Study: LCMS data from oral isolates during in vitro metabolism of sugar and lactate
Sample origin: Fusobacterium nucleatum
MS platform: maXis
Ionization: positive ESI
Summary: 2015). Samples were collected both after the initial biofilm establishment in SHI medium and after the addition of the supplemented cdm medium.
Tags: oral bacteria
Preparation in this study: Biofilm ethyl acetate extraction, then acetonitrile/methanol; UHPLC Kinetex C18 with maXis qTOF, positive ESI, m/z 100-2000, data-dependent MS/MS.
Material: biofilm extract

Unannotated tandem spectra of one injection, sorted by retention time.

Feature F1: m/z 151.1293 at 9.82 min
91.056=1,93.069=1,103.051=2,106.064=1,107.070=3,108.082=1,110.012=1,115.055=1,116.933=1,119.071=2,119.994=1,120.081=6,120.994=1,121.083=2,128.963=1,132.003=3,132.092=1,133.091=1,134.095=28,135.103=100,136.107=7,137.110=4,139.062=2,148.110=2,151.130=20

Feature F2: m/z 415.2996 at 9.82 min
124.121=10,149.018=9,159.111=9,173.050=10,175.003=9,193.193=14,235.010=9,239.110=10,281.161=12,298.180=13,319.111=11,325.208=9,327.178=10,327.284=9,337.215=11,339.176=9,341.199=11,346.676=8,352.142=8,354.974=9,357.231=9,382.228=11,390.974=9,399.075=9,413.188=12,413.265=9,413.382=15,415.302=100

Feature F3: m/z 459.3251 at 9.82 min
145.099=13,162.919=11,200.957=14,218.153=11,226.926=10,237.065=11,240.272=12,301.178=12,323.037=14,327.223=13,330.144=11,331.893=11,333.125=11,333.203=16,351.156=11,393.895=10,395.176=9,404.448=12,412.044=15,413.848=13,416.325=9,417.024=17,417.984=9,419.238=9,438.022=11,444.321=10,456.434=12,459.330=100

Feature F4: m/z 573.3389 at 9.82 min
135.006=13,139.132=13,227.238=11,240.028=13,273.071=13,284.230=12,305.250=11,327.226=31,328.229=15,340.101=15,365.129=11,421.797=11,490.400=15,493.286=12,497.051=13,504.274=15,508.654=11,511.158=14,513.117=11,527.594=11,527.809=11,535.044=12,538.257=13,547.951=12,549.447=12,570.350=14,571.383=13,573.341=100

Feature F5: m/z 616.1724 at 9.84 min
309.181=2,312.209=2,319.221=2,323.155=2,327.232=8,341.207=4,351.137=2,422.971=2,434.269=2,464.249=2,491.035=2,498.146=5,499.143=4,518.283=2,529.259=2,542.148=3,555.167=4,555.229=3,556.163=4,557.163=49,558.164=16,559.169=2,559.236=2,591.466=2,601.178=2,601.244=2,614.178=10,616.175=100

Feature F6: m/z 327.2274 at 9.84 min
121.014=10,121.104=8,143.088=9,160.926=8,161.975=9,195.070=7,200.963=8,223.078=8,238.920=11,257.156=9,267.265=7,276.138=13,277.224=8,280.954=7,285.285=9,286.317=6,287.156=8,293.170=9,301.174=10,304.958=10,305.184=10,310.313=7,311.232=7,312.328=7,325.162=6,325.212=27,325.298=6,327.231=100

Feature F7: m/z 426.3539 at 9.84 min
95.091=8,125.096=8,139.118=11,144.100=9,192.997=8,194.909=10,231.960=9,273.940=9,284.898=9,298.937=9,311.309=8,313.173=9,313.205=8,319.185=8,339.291=8,353.049=9,361.271=8,365.163=9,370.936=10,373.189=7,374.293=9,375.029=9,383.209=8,390.223=8,410.325=11,411.326=7,423.892=10,426.357=100

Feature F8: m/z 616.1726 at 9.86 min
124.074=2,211.118=2,247.176=2,327.228=3,341.213=2,354.165=2,439.093=2,477.990=2,483.112=2,498.149=5,499.152=2,500.149=2,543.145=2,544.145=2,550.223=2,555.168=5,556.170=5,557.161=60,558.164=23,559.162=6,574.298=3,580.237=2,592.381=2,612.127=2,613.758=2,613.896=2,614.177=10,616.176=100

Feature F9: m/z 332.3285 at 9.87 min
117.069=12,119.080=15,135.117=14,149.016=12,184.992=16,203.172=14,206.920=11,207.063=15,219.174=15,229.051=11,240.267=15,250.067=16,256.209=17,256.304=12,259.023=14,270.234=13,272.164=12,273.242=12,277.151=13,280.068=16,286.085=13,287.197=15,302.932=13,310.088=22,311.127=16,315.134=17,330.249=14,332.331=100

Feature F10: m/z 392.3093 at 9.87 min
136.930=8,149.026=11,204.084=9,214.165=10,230.163=12,250.173=10,258.044=9,280.178=8,300.229=9,301.215=17,306.284=8,306.893=8,330.994=10,332.934=8,335.157=10,341.214=9,345.166=9,348.071=11,349.223=10,353.220=14,354.202=10,356.431=9,360.009=11,372.260=11,379.711=13,390.219=11,390.294=17,392.313=100

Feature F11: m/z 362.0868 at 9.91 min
111.003=7,116.052=15,117.054=4,126.027=7,137.098=4,139.134=7,140.139=4,156.993=15,172.115=24,178.996=4,181.010=4,189.973=7,212.946=4,228.087=12,229.086=4,230.082=4,236.101=4,241.941=5,243.016=4,253.093=4,259.058=4,267.887=4,279.915=4,301.139=7,305.170=4,306.904=4,316.237=4,362.088=100

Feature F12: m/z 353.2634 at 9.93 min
113.963=7,143.092=7,149.091=6,167.990=9,200.915=7,212.917=10,218.053=5,221.182=5,236.881=8,247.129=6,262.265=7,307.200=7,308.884=6,309.913=7,311.004=7,311.190=5,314.223=7,321.173=9,331.212=7,331.306=8,333.912=9,336.148=6,336.298=14,336.328=9,339.188=8,340.824=8,351.240=7,353.266=100

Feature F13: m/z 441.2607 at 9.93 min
107.084=10,124.090=14,165.088=9,230.045=9,249.110=11,288.913=10,293.866=14,306.001=9,309.882=11,311.095=10,336.163=8,359.182=9,360.406=10,363.241=8,365.072=8,386.028=9,397.963=8,398.252=12,402.027=12,415.777=10,417.496=11,418.827=14,421.184=8,427.148=10,438.272=9,438.755=10,439.268=11,441.262=100

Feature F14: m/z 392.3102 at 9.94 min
133.064=9,149.022=8,185.840=8,196.031=8,196.095=14,203.979=8,277.158=8,295.041=9,301.210=10,309.087=7,309.938=7,310.937=7,318.031=10,325.097=8,325.212=8,328.905=8,330.940=8,334.931=7,346.087=8,347.225=8,348.056=8,350.183=7,362.729=10,367.124=9,372.179=7,372.870=8,390.299=9,392.311=100

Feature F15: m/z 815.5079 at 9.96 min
172.117=5,184.072=12,185.073=4,220.068=5,379.133=5,421.172=4,466.227=5,474.255=5,500.914=5,549.266=6,606.903=5,611.683=4,616.174=6,642.773=4,646.634=4,648.214=5,663.848=5,703.877=5,737.534=5,751.272=5,778.456=5,783.266=5,786.232=4,811.398=5,813.173=6,813.502=5,813.565=5,815.512=100

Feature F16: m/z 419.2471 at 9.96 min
105.073=7,112.990=9,123.114=10,139.069=7,168.977=9,169.083=10,170.091=9,187.041=8,205.996=9,239.126=9,252.865=8,277.091=8,286.802=11,291.174=10,297.075=7,303.139=14,335.178=8,341.225=8,343.217=8,351.055=10,373.220=9,375.114=8,376.198=9,388.279=8,406.019=9,410.676=9,416.236=8,419.251=100

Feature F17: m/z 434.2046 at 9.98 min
185.073=3,237.101=3,297.119=4,301.129=4,316.148=3,328.114=4,330.163=3,341.129=4,343.130=4,344.139=27,345.143=11,346.142=5,358.156=11,359.161=9,360.168=7,373.179=5,374.184=4,386.153=14,387.153=8,388.152=3,391.189=4,401.173=3,404.160=74,405.162=14,416.194=5,419.180=8,420.193=5,434.206=100

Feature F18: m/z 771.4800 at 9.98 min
135.008=2,149.067=2,226.950=3,233.913=2,260.007=2,275.114=2,288.142=2,354.776=2,388.350=3,408.944=2,436.066=2,493.340=3,516.440=2,517.345=2,520.315=2,535.192=2,591.117=2,595.616=2,614.877=2,616.169=2,619.996=3,647.044=2,664.176=3,685.888=2,690.195=3,705.895=3,728.225=2,771.484=100

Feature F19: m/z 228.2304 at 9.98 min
97.972=13,114.088=16,115.935=9,116.968=13,121.098=14,128.945=15,132.945=16,145.929=19,154.065=17,157.933=11,159.154=7,169.006=10,169.915=17,181.956=12,185.134=6,186.962=9,187.121=14,187.921=11,188.916=13,197.880=9,202.957=19,206.923=15,211.170=8,226.217=16,228.232=100

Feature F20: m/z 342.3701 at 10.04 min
156.180=5,163.075=3,165.075=3,174.186=12,181.015=4,184.072=3,184.202=3,185.135=4,194.943=3,202.220=4,212.234=4,231.252=3,237.077=3,263.165=4,280.311=4,298.356=4,298.951=4,301.935=5,306.277=3,322.233=4,322.347=5,324.215=4,324.362=7,326.214=4,333.223=5,338.990=3,339.232=3,342.371=100

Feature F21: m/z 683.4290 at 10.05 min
147.079=1,155.070=1,199.089=1,222.139=1,257.141=1,316.199=1,327.228=21,328.230=3,329.238=2,341.206=1,365.133=1,379.152=3,380.143=1,380.350=15,381.354=5,382.353=1,393.769=1,419.218=1,436.208=1,521.136=3,581.057=1,594.179=1,618.871=2,638.170=1,649.116=1,656.170=5,657.179=2,683.434=100

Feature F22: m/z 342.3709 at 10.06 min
107.080=4,156.176=6,157.901=5,170.187=6,174.183=4,175.183=4,186.000=7,188.954=5,230.244=11,234.041=5,234.123=7,236.921=4,248.997=5,265.906=5,271.203=5,297.761=6,299.051=4,299.195=4,300.229=5,301.133=5,302.201=4,307.026=7,312.135=6,318.233=6,322.208=4,340.200=5,340.357=5,342.373=100

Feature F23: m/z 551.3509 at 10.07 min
127.034=3,140.085=2,143.121=3,155.075=3,156.074=4,157.046=3,171.065=4,188.063=6,221.135=3,243.118=5,246.107=3,248.096=2,265.177=3,269.090=2,275.084=4,287.144=4,331.175=2,336.068=2,426.055=3,465.243=6,466.242=4,479.256=2,480.266=3,483.334=3,485.985=2,533.099=2,549.272=3,551.355=100

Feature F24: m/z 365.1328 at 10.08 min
97.964=8,119.115=8,135.082=7,147.120=7,161.128=8,165.129=7,179.084=8,207.034=8,211.100=7,220.167=9,279.189=9,289.062=11,293.286=7,300.063=7,303.243=9,305.240=7,308.244=8,317.056=9,322.050=8,325.101=8,325.212=12,327.229=100,331.263=11,348.877=8,349.274=8,363.185=8,363.252=7,365.137=48

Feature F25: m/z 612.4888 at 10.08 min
277.148=8,307.225=7,308.253=12,325.212=11,326.216=7,327.227=69,328.228=27,329.236=8,330.247=7,337.112=9,353.319=6,353.974=6,354.150=6,429.838=7,441.482=7,470.135=7,498.156=21,502.885=7,511.169=7,539.159=7,542.968=7,543.168=7,555.167=13,556.190=7,557.161=100,577.369=7,592.419=6,594.427=7

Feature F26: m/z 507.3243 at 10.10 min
119.004=3,127.041=4,133.066=3,142.061=5,171.024=4,171.061=9,172.068=3,183.096=3,199.099=4,200.100=3,216.056=3,254.136=3,271.154=4,276.879=4,319.367=4,358.179=3,381.185=5,382.192=3,406.243=3,421.234=8,454.947=3,456.022=3,456.515=3,468.271=3,477.154=3,491.384=3,502.992=3,507.329=100

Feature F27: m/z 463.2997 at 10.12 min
136.114=3,148.077=3,171.061=3,199.091=3,206.897=3,215.104=4,290.027=3,301.140=5,311.864=3,336.835=3,337.162=3,337.176=4,338.004=4,341.990=3,361.090=3,365.391=3,370.140=5,377.190=3,387.201=3,417.169=3,419.183=4,430.185=3,432.508=3,440.253=3,442.268=5,442.762=4,460.092=4,463.302=100

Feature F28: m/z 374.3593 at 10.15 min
122.078=9,157.101=6,163.868=7,172.121=7,192.033=6,197.027=8,204.055=8,246.885=6,252.970=9,260.062=7,264.927=9,292.959=8,305.921=7,311.977=5,312.321=7,313.207=8,315.173=6,316.971=5,326.342=45,327.341=9,328.003=6,329.342=5,337.083=7,350.224=6,350.832=5,354.165=7,356.356=6,374.361=100

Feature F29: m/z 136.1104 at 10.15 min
120.081=10,121.090=26,122.091=10,134.096=7,136.111=100

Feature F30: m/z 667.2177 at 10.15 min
100.077=4,105.067=3,156.137=16,184.078=4,257.200=4,270.319=6,322.154=3,327.221=3,342.207=5,343.229=7,345.104=100,345.242=16,346.105=20,346.270=18,347.106=5,347.278=6,347.663=3,348.099=5,348.277=3,371.174=3,416.870=3,547.160=3,554.765=3,624.673=3,627.147=4,644.692=3,664.151=5,665.182=6

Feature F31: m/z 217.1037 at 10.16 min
101.948=4,133.931=14,135.921=10,143.939=12,166.013=8,166.079=12,173.071=10,179.098=12,187.125=11,192.000=13,193.005=9,198.984=8,200.145=9,217.104=100

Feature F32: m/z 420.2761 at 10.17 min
107.084=8,112.050=7,149.055=6,155.075=7,179.991=6,184.016=9,196.954=7,207.822=6,215.986=7,219.071=8,246.985=6,249.085=7,255.143=6,268.017=7,293.134=11,294.132=8,318.066=7,323.223=6,323.914=6,330.893=7,333.165=7,338.689=7,345.259=8,354.213=7,361.192=8,374.247=7,383.853=7,420.278=100

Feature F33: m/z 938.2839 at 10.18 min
269.123=11,313.212=23,314.346=15,319.235=18,329.963=12,387.934=16,527.329=14,539.274=13,578.096=11,614.177=13,616.174=100,617.181=54,620.174=11,622.024=11,624.260=11,631.209=13,634.174=13,644.026=14,656.194=12,661.824=14,668.343=11,692.806=11,723.560=13,771.907=11,787.255=11,852.787=12,869.050=12,882.750=13

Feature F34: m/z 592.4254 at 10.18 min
127.038=15,129.054=13,131.067=15,140.962=14,150.126=14,156.136=51,183.099=16,215.124=13,252.106=15,270.315=100,271.316=24,277.775=16,325.224=15,341.214=13,341.328=13,353.098=14,376.140=18,400.225=14,407.199=14,414.111=14,452.281=14,466.451=16,549.135=13,571.478=16,573.411=15,589.937=14,590.372=16,590.426=22

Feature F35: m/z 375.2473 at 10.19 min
118.084=3,134.997=4,143.929=2,170.086=2,172.111=3,226.911=4,288.930=2,289.112=3,307.118=2,312.328=2,317.187=2,321.066=3,323.230=2,326.340=2,327.336=3,327.653=3,329.342=2,331.226=2,336.269=3,341.865=3,344.996=4,346.073=2,353.977=3,364.285=2,372.206=3,372.959=3,373.232=2,375.250=100

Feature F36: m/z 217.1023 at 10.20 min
105.029=11,109.108=14,119.087=17,130.999=14,156.142=17,161.042=7,166.118=18,170.187=11,174.102=11,174.986=6,176.005=6,194.943=11,194.968=19,194.995=5,201.129=6,205.936=16,215.253=10,217.105=100

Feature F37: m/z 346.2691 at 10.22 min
109.100=9,163.117=9,173.134=13,190.121=10,219.180=9,228.102=8,231.866=11,237.154=12,240.037=11,248.887=10,252.169=10,263.126=8,266.254=9,270.309=9,271.305=8,283.181=6,284.989=14,287.241=8,298.304=7,300.208=12,307.221=7,309.129=9,314.230=13,316.089=11,317.055=10,341.258=6,344.235=12,346.271=100

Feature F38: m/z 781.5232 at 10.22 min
107.970=15,263.843=14,326.059=15,336.331=11,337.112=15,351.186=12,376.256=14,387.260=12,390.903=12,466.150=11,491.295=14,492.774=13,502.836=12,521.223=14,536.942=11,581.873=11,586.062=13,626.335=11,628.758=10,636.225=10,646.123=12,663.335=11,672.289=11,682.836=14,693.466=16,717.171=11,755.889=11,781.529=100

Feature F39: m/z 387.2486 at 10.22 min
116.072=11,129.047=9,175.143=11,197.119=12,204.010=9,207.891=10,235.096=10,238.883=9,239.067=10,246.885=9,268.082=14,280.131=12,282.270=11,299.209=10,320.171=10,321.975=10,326.336=9,327.233=30,328.234=9,331.719=15,339.217=11,343.209=11,353.307=10,371.895=11,375.715=11,385.211=12,385.299=14,387.249=100

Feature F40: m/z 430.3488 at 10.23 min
95.083=5,109.099=5,126.948=5,164.089=5,165.091=5,170.094=5,177.129=5,177.164=7,183.959=6,235.050=5,279.921=5,282.933=5,285.284=4,341.217=5,341.303=100,342.308=33,343.312=5,345.226=5,350.895=5,369.298=7,369.362=5,375.010=4,379.226=5,387.190=4,387.240=4,412.338=13,418.680=5,430.350=25

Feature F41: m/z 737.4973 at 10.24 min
172.224=12,183.042=12,184.073=24,274.883=11,303.139=14,315.226=11,345.107=11,345.270=16,385.265=13,389.197=11,392.302=14,419.181=11,431.300=12,435.260=14,436.349=13,472.843=13,529.067=16,557.162=11,563.296=13,613.205=11,616.190=14,619.341=11,619.941=12,643.303=14,657.188=12,692.848=15,735.588=12,737.497=100

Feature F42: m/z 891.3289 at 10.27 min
226.950=7,270.315=44,271.315=23,325.204=6,373.904=5,395.259=5,463.284=5,465.896=6,539.181=7,540.010=6,557.157=5,558.102=7,609.770=6,616.178=6,622.027=100,623.026=7,623.035=5,624.045=7,635.934=6,655.796=5,677.386=5,705.070=6,732.225=5,765.241=6,790.971=7,794.070=7,815.075=5,823.735=5

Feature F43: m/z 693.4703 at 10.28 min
173.121=7,184.069=8,184.150=6,215.177=6,259.936=7,269.969=5,282.896=5,296.109=5,299.991=7,317.073=5,327.243=6,328.941=5,339.231=7,343.176=6,373.293=5,387.218=6,387.272=5,388.279=6,392.315=9,411.031=5,416.046=6,524.298=7,543.822=5,566.266=7,590.246=5,602.152=6,614.186=6,693.474=100

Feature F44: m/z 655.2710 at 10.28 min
283.958=9,300.118=10,309.240=10,327.233=12,337.123=9,402.182=10,414.135=9,417.197=11,444.192=14,446.188=8,450.209=9,477.237=9,486.204=11,509.179=10,521.145=9,528.115=10,534.237=12,536.232=12,557.163=39,559.175=11,579.254=9,611.417=10,614.177=25,615.184=10,616.175=100,617.184=32,627.226=10,655.274=59

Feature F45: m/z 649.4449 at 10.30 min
156.132=4,172.117=5,181.157=5,268.202=5,310.137=5,325.208=4,327.225=20,328.233=5,339.195=6,343.225=9,346.268=7,347.095=5,366.146=4,368.104=4,376.103=5,386.148=4,417.219=5,429.256=5,522.022=4,543.024=5,546.173=5,565.035=7,595.256=5,605.702=6,611.107=5,622.321=4,647.194=6,649.448=100

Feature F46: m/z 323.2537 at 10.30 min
97.060=2,97.099=3,107.084=3,121.101=3,123.116=4,137.130=2,141.166=2,163.983=3,195.173=2,213.181=2,227.094=2,247.245=4,257.232=3,265.252=5,267.213=3,277.078=2,278.252=2,283.114=3,283.269=9,285.096=3,285.268=2,286.223=2,287.239=2,292.078=2,302.925=2,305.245=3,321.249=4,323.256=100

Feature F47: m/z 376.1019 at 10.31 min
95.031=12,125.022=25,126.026=12,139.036=43,140.043=12,157.099=11,169.026=12,171.084=12,171.123=11,172.033=14,172.112=21,174.938=13,203.189=13,204.067=12,260.057=41,261.054=19,261.086=14,319.185=12,321.215=17,326.228=16,328.353=13,335.153=11,341.206=11,351.201=12,355.113=11,357.239=15,374.292=22,376.102=100

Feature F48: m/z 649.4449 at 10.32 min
140.047=5,156.135=5,200.957=6,300.979=4,301.119=5,306.959=4,327.228=8,343.222=6,345.235=14,346.268=10,347.270=5,363.256=6,365.220=5,378.080=4,414.054=4,415.197=4,471.213=6,476.133=4,493.203=4,510.397=5,513.590=4,574.369=4,577.713=8,583.319=5,604.317=4,615.790=4,647.357=5,649.446=100

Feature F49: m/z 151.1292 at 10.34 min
91.052=1,94.064=1,105.068=1,106.064=2,107.086=1,108.079=1,115.053=3,118.064=1,120.080=8,121.087=3,122.100=3,129.029=2,130.060=1,132.005=2,133.979=1,134.096=42,134.939=2,135.103=100,136.107=13,138.090=1,139.071=1,143.996=1,151.130=22

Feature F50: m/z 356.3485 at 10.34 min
158.925=9,176.034=10,239.055=12,250.932=11,278.940=10,290.359=11,295.184=10,295.277=9,297.144=12,299.193=11,309.335=10,310.310=16,313.215=8,316.907=10,321.208=21,324.201=9,328.050=10,331.049=8,331.298=11,331.704=11,338.089=12,338.340=100,339.230=12,339.342=27,340.216=13,340.343=11,354.285=11,356.352=73

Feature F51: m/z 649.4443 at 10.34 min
155.010=13,234.992=11,251.068=11,321.189=11,325.205=11,327.229=21,342.955=14,343.226=15,345.238=13,346.250=15,347.249=11,348.056=10,365.159=9,481.228=11,486.174=14,499.165=10,500.901=13,501.249=9,517.155=10,587.648=10,615.953=10,625.648=14,626.345=10,631.426=15,635.659=13,647.075=12,647.177=10,649.445=100
